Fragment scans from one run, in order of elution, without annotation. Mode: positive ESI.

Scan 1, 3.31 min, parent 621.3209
mass  abundance
196.042  0.24
224.075  0.21
239.092  0.23
395.206  0.34
452.085  0.18
454.084  0.25
559.321  1.00
560.326  0.18
561.339  0.21
577.339  0.26
583.072  0.35
619.057  0.42
619.155  0.17
621.327  0.84

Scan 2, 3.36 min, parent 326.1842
mass  abundance
105.069  0.14
107.094  0.08
135.078  0.19
179.118  0.09
212.021  0.11
276.138  0.11
280.131  0.09
288.046  0.17
288.145  0.10
289.052  0.11
297.053  0.17
324.103  0.13
324.179  0.12
326.183  1.00

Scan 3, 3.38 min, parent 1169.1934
mass  abundance
595.094  1.00
596.097  0.33
597.096  0.59
598.094  0.15
599.099  0.11

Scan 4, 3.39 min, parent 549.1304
mass  abundance
198.962  0.12
244.117  0.09
245.160  0.11
310.082  0.13
362.098  0.32
372.193  0.12
376.206  0.10
411.208  0.09
420.147  0.34
421.149  0.18
422.145  0.10
523.209  0.10
547.322  0.12
549.130  1.00

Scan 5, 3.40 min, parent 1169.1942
mass  abundance
595.095  1.00
596.097  0.23
597.096  0.48
598.097  0.13
599.100  0.08

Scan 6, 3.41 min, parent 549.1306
mass  abundance
106.036  0.30
164.040  0.29
193.140  0.29
239.952  0.29
288.023  0.29
308.066  0.27
310.081  1.00
360.185  0.27
420.143  0.57
449.255  0.32
451.297  0.37
504.179  0.28
515.675  0.30
549.130  0.83

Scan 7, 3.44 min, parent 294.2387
mass  abundance
98.977  0.05
105.070  0.05
152.082  0.05
160.132  0.04
164.002  0.04
179.150  0.05
185.137  0.04
196.044  0.05
202.059  0.04
259.980  0.04
262.054  0.04
276.151  0.06
292.144  0.06
294.239  1.00

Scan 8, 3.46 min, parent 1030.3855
mass  abundance
595.095  1.00
596.099  0.23
597.095  0.39
598.097  0.08
599.097  0.04

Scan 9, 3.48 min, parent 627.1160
mass  abundance
163.111  0.16
264.030  0.13
280.026  0.30
351.016  0.15
434.130  0.14
466.105  0.13
470.103  0.47
471.104  0.23
472.100  0.25
595.096  0.15
613.073  0.17
624.337  0.15
625.317  0.35
627.122  1.00

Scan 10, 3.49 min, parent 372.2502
mass  abundance
146.106  0.11
149.095  0.17
150.098  0.11
178.092  0.13
179.113  0.12
182.085  0.12
201.167  0.11
232.111  0.16
241.155  0.24
276.187  0.12
294.242  1.00
295.243  0.15
367.226  0.12
372.249  0.19

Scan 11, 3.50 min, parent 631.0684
mass  abundance
278.045  0.05
394.047  0.08
396.045  0.03
407.034  0.03
466.106  0.38
467.109  0.10
468.103  0.14
551.106  0.03
595.094  0.63
596.097  0.18
597.092  0.26
598.094  0.05
599.091  0.02
631.073  1.00

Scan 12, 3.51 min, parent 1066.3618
mass  abundance
595.095  0.89
596.096  0.27
597.093  0.39
598.095  0.11
599.093  0.05
631.071  1.00
632.074  0.20
633.069  0.70
634.071  0.19
635.065  0.16
636.065  0.05

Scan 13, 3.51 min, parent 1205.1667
mass  abundance
595.095  1.00
596.097  0.23
597.094  0.48
598.095  0.10
599.093  0.05
631.071  0.28
632.077  0.10
633.068  0.23
634.068  0.06
635.064  0.07
636.067  0.04

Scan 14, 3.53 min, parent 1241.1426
mass  abundance
595.095  0.58
596.095  0.14
597.092  0.21
598.095  0.07
631.071  1.00
632.074  0.25
633.067  0.75
634.068  0.21
635.066  0.17
636.068  0.05

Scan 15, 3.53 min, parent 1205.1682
mass  abundance
595.094  1.00
596.097  0.37
597.094  0.56
598.096  0.13
599.098  0.08
631.072  0.43
632.072  0.13
633.068  0.23
634.069  0.08
635.068  0.08

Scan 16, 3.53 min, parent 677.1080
mass  abundance
180.102  0.17
196.167  0.15
198.117  0.11
273.962  0.13
400.064  0.18
452.126  1.00
453.125  0.13
454.126  0.25
638.040  0.22
639.020  0.12
639.115  0.12
640.128  0.15
641.136  0.56
677.115  0.73

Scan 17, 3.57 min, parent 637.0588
mass  abundance
396.044  0.10
466.107  0.08
467.108  0.15
468.103  0.37
469.106  0.27
470.106  0.08
595.096  0.08
596.098  0.21
597.093  0.50
598.096  0.40
599.090  0.23
633.067  0.14
634.072  0.58
635.066  1.00

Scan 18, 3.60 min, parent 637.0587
mass  abundance
396.046  0.10
466.107  0.10
467.108  0.14
468.104  0.37
469.107  0.24
470.105  0.08
596.096  0.25
597.092  0.57
598.095  0.42
599.089  0.24
633.067  0.16
634.073  0.76
635.067  1.00
637.064  0.10

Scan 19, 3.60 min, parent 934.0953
mass  abundance
539.002  0.14
592.087  0.22
593.085  0.16
610.074  0.21
611.075  0.28
611.574  0.15
628.064  0.47
628.568  0.52
629.064  1.00
629.564  0.66
630.062  0.60
630.562  0.35
631.058  0.38
631.562  0.12

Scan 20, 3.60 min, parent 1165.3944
mass  abundance
539.307  0.06
540.316  0.15
557.319  1.00
558.323  0.36
559.327  0.07
563.149  0.24
595.095  0.60
596.094  0.16
597.091  0.22
631.070  0.79
632.074  0.22
633.068  0.51
634.072  0.17
635.064  0.15

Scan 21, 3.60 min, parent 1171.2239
mass  abundance
557.319  0.38
558.322  0.19
563.149  1.00
564.151  0.31
565.145  0.18
595.095  0.35
597.092  0.17
598.093  0.07
609.092  0.10
631.073  0.31
632.072  0.14
633.067  0.47
634.073  0.16
635.063  0.14

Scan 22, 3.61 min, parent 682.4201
mass  abundance
168.111  0.11
243.154  0.12
257.969  0.12
326.129  0.17
377.206  0.16
377.713  0.13
383.287  0.26
384.279  0.12
384.303  0.15
523.298  1.00
524.301  0.30
609.082  0.12
679.403  0.12
680.088  0.16

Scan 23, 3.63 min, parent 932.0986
mass  abundance
573.110  0.12
592.085  0.27
593.083  0.22
611.072  0.29
611.577  0.21
612.074  0.13
628.062  0.58
628.565  0.30
629.061  1.00
629.565  0.40
630.060  0.55
630.562  0.38
631.061  0.25
631.557  0.16

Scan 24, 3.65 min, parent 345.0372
mass  abundance
181.958  0.07
183.977  0.08
196.043  0.08
196.078  0.06
221.008  0.12
257.971  0.14
288.044  1.00
289.045  0.16
297.047  0.09
298.033  0.06
306.036  0.09
307.027  0.11
307.057  0.08
342.255  0.06

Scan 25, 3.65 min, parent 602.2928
mass  abundance
162.096  0.07
179.110  0.08
182.025  0.11
196.041  0.14
242.081  0.12
403.154  0.11
404.200  0.08
410.246  0.08
413.136  0.11
474.223  0.08
490.936  0.08
530.237  0.20
599.092  0.10
602.297  1.00

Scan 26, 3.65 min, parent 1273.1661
mass  abundance
595.092  0.51
596.100  0.19
597.089  0.25
627.116  0.26
631.069  0.87
632.072  0.24
633.069  0.93
634.061  0.18
663.095  1.00
664.102  0.40
665.095  0.70
666.101  0.29
666.290  0.32
667.090  0.20

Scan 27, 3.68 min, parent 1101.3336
mass  abundance
491.249  0.09
493.264  0.13
497.298  0.08
595.093  0.67
596.095  0.35
597.093  0.56
598.103  0.19
599.083  0.12
631.070  1.00
632.071  0.28
633.068  0.82
634.070  0.34
635.063  0.29
636.071  0.07

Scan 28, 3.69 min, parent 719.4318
mass  abundance
242.137  0.20
247.124  0.11
292.225  0.13
314.202  0.14
330.200  0.28
399.296  0.21
437.205  0.14
443.291  0.17
474.336  0.16
558.352  0.45
559.359  0.18
698.467  0.16
717.477  0.17
719.437  1.00

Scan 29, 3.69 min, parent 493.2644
mass  abundance
182.157  0.11
209.951  0.10
233.151  0.10
252.010  0.11
306.057  0.12
316.868  0.10
341.181  0.44
342.182  0.12
343.202  0.29
357.181  0.10
436.063  0.10
490.318  0.21
491.250  0.46
493.268  1.00

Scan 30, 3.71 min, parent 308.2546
mass  abundance
107.087  0.03
135.080  0.05
174.027  0.03
209.952  0.04
214.995  0.03
221.010  0.04
223.016  0.03
230.017  0.03
230.889  0.04
239.972  0.04
257.976  0.03
288.045  0.11
297.050  0.03
308.256  1.00

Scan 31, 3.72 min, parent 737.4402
mass  abundance
264.119  0.36
265.120  0.04
299.132  0.07
377.174  0.05
379.182  0.37
380.187  0.18
399.296  0.05
443.298  0.04
540.268  0.29
541.270  0.18
558.360  0.06
559.358  0.06
719.432  0.06
737.444  1.00

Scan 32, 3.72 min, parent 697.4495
mass  abundance
180.138  0.37
277.152  0.19
308.217  0.34
309.228  0.17
421.307  0.33
595.098  0.38
596.089  0.21
631.075  0.30
633.064  0.18
680.434  0.17
694.322  0.25
695.042  0.31
695.324  0.24
697.450  1.00

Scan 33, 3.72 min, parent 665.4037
mass  abundance
428.011  0.06
437.190  0.05
464.089  0.05
470.095  0.12
500.066  0.06
502.057  0.08
587.051  0.06
627.120  0.05
628.134  0.06
629.059  0.05
629.112  0.06
631.041  0.05
663.097  0.07
665.406  1.00

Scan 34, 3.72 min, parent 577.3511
mass  abundance
172.002  0.05
183.055  0.06
196.041  0.04
212.089  0.06
214.052  0.06
268.112  0.08
280.141  0.04
295.197  0.05
308.251  0.05
322.154  0.06
385.064  0.08
557.083  0.05
575.111  0.10
577.355  1.00

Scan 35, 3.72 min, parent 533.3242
mass  abundance
160.113  0.04
192.176  0.05
250.140  0.04
285.160  0.04
360.207  0.04
382.749  0.06
406.220  0.05
453.091  0.05
457.010  0.05
458.275  0.05
486.229  0.05
530.315  0.07
531.115  0.04
533.328  1.00

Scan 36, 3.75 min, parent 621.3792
mass  abundance
172.014  0.08
196.045  0.20
239.089  0.20
366.190  0.09
367.049  0.10
377.213  0.11
561.335  0.10
586.329  0.11
587.340  0.15
602.338  0.10
609.095  0.09
618.372  0.09
619.354  0.09
621.382  1.00

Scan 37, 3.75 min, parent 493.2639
mass  abundance
341.183  0.52
342.186  0.15
343.197  0.51
359.200  0.09
377.210  0.13
377.711  0.12
378.204  0.08
395.148  0.08
451.238  0.08
490.213  0.09
490.301  0.24
491.249  1.00
491.314  0.09
493.266  0.87

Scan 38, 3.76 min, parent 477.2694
mass  abundance
226.031  0.02
251.166  0.02
288.048  0.02
306.033  0.02
327.167  0.03
341.184  0.02
343.198  0.07
475.257  0.53
477.272  1.00

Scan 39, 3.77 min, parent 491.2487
mass  abundance
134.098  0.06
149.135  0.05
168.104  0.07
235.103  0.05
267.133  0.10
268.139  0.06
341.184  0.74
342.183  0.17
343.199  0.36
344.205  0.08
377.210  0.05
458.134  0.05
489.304  0.83
491.253  1.00

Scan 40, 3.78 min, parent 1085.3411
mass  abundance
475.256  0.12
476.259  0.07
477.271  0.12
478.269  0.03
595.095  0.73
596.097  0.22
597.093  0.34
598.097  0.10
599.096  0.05
631.072  1.00
632.076  0.24
633.069  0.69
634.071  0.21
635.065  0.19

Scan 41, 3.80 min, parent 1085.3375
mass  abundance
475.257  0.20
476.265  0.05
477.272  0.12
595.095  0.96
596.096  0.26
597.092  0.32
598.098  0.11
599.092  0.06
631.072  1.00
632.074  0.27
633.070  0.77
634.072  0.22
635.067  0.20
636.066  0.06

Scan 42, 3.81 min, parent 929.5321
mass  abundance
475.257  1.00
476.260  0.29
477.273  0.96
478.276  0.25
479.277  0.05

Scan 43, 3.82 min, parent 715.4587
mass  abundance
180.100  0.36
198.182  0.18
242.139  0.77
277.155  0.36
279.159  0.15
308.221  0.65
309.226  0.31
399.301  0.18
421.311  0.15
474.333  1.00
475.338  0.36
697.449  0.83
698.454  0.67
715.461  0.76

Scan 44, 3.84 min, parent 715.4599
mass  abundance
142.086  0.13
180.100  0.33
198.188  0.15
227.177  0.11
242.137  0.70
277.155  0.19
308.220  0.52
309.227  0.15
421.301  0.30
474.335  1.00
475.332  0.13
697.454  0.79
698.456  0.55
715.464  0.56

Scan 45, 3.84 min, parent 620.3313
mass  abundance
199.088  0.42
218.036  0.27
224.166  0.27
239.091  0.66
362.112  0.27
362.192  0.24
366.189  0.30
448.230  0.30
554.304  0.34
555.302  0.35
586.331  1.00
587.332  0.50
588.336  0.24
603.336  0.25

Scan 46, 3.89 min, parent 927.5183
mass  abundance
475.258  1.00
476.260  0.26
477.271  0.26
478.274  0.07

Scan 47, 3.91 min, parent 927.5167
mass  abundance
475.257  1.00
476.260  0.27
477.273  0.42
478.275  0.11

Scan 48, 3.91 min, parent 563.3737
mass  abundance
156.936  0.09
170.153  0.18
180.071  0.08
220.135  0.14
224.180  0.07
238.143  0.10
246.118  0.08
267.157  0.07
333.206  0.08
350.185  0.07
351.098  0.08
366.247  0.09
501.011  0.08
563.379  1.00

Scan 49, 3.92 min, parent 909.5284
mass  abundance
302.174  0.10
303.174  0.05
453.275  0.06
454.274  0.05
457.267  1.00
458.272  0.27
459.277  0.04
459.336  0.03
475.256  0.58
476.262  0.23
477.273  0.34
478.271  0.14
602.301  0.04

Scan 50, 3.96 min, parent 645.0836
mass  abundance
216.101  0.29
217.103  0.20
480.123  0.77
481.123  0.18
482.117  0.37
566.136  0.18
599.234  0.43
609.111  1.00
610.113  0.30
611.111  0.60
612.112  0.20
642.313  0.28
643.226  0.67
645.087  0.82

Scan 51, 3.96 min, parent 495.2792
mass  abundance
135.078  0.08
177.094  0.09
185.094  0.10
188.057  0.09
240.119  0.11
240.922  0.09
310.902  0.08
321.873  0.09
343.199  0.16
345.201  0.13
377.220  0.09
492.237  0.09
493.264  0.57
495.279  1.00

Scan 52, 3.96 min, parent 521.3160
mass  abundance
169.134  0.08
179.142  0.06
217.073  0.07
256.191  0.07
278.173  0.09
346.178  0.07
348.058  0.08
457.269  0.06
496.752  0.06
498.491  0.12
506.228  0.07
507.211  0.08
508.222  0.06
521.314  1.00

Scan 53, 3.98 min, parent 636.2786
mass  abundance
214.052  0.07
242.085  0.13
377.218  0.06
435.211  0.05
466.116  0.08
468.106  0.06
592.254  0.12
595.105  0.05
597.093  0.14
633.068  0.13
634.067  0.08
634.260  0.05
634.397  0.05
636.282  1.00

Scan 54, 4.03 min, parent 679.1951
mass  abundance
196.044  0.22
214.055  0.14
401.091  0.13
541.189  0.38
599.235  0.61
600.233  0.25
622.399  0.13
643.224  0.27
643.275  0.12
644.230  0.12
676.356  0.15
677.100  0.30
677.335  0.12
679.201  1.00

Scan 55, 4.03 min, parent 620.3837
mass  abundance
142.123  0.16
199.093  0.20
224.165  0.27
239.089  1.00
240.090  0.15
367.200  0.18
383.163  0.14
546.270  0.18
554.287  0.15
558.329  0.15
586.332  0.23
617.308  0.47
618.322  0.66
620.389  0.95

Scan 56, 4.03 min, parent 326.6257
mass  abundance
86.097  0.37
109.064  0.40
135.046  0.39
172.079  0.39
197.080  0.37
217.089  0.41
239.084  0.60
251.156  1.00
257.129  0.40
263.075  0.41
274.150  0.39
280.214  0.43
304.054  0.39
305.977  0.57

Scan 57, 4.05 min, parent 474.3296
mass  abundance
101.016  0.50
136.078  0.47
168.099  0.73
210.110  0.47
221.071  0.57
244.067  0.47
303.218  0.49
319.199  0.47
322.219  0.68
330.094  0.49
341.190  0.53
343.203  1.00
441.215  0.50
474.325  0.93

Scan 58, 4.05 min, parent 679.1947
mass  abundance
401.151  0.27
402.156  0.13
431.121  0.21
541.186  0.21
543.187  0.10
599.231  0.71
600.233  0.15
601.224  0.10
615.230  0.09
643.221  0.28
644.224  0.22
645.230  0.09
677.192  0.09
679.198  1.00

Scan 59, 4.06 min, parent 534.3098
mass  abundance
153.124  0.11
182.153  0.18
196.165  0.25
201.126  0.11
203.113  0.11
316.851  0.11
404.235  0.20
405.240  0.14
405.253  0.11
405.263  0.17
413.099  0.11
531.337  0.56
532.342  0.41
534.315  1.00

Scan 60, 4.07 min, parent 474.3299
mass  abundance
147.113  0.32
212.146  0.27
255.112  0.30
319.161  0.30
319.200  0.36
325.148  0.37
331.100  0.27
341.183  0.68
343.201  0.65
403.096  0.30
432.715  0.40
434.078  0.31
465.778  0.27
474.329  1.00

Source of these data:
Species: Cyanobacteria
Mass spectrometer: maXis
Preparation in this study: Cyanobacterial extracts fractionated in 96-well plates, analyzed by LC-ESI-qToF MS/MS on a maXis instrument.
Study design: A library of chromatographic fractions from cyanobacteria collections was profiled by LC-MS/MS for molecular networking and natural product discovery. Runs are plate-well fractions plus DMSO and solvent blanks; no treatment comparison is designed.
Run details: method: LC-ESI-qToF MS/MS, maXis
Data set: Cyanobacteria
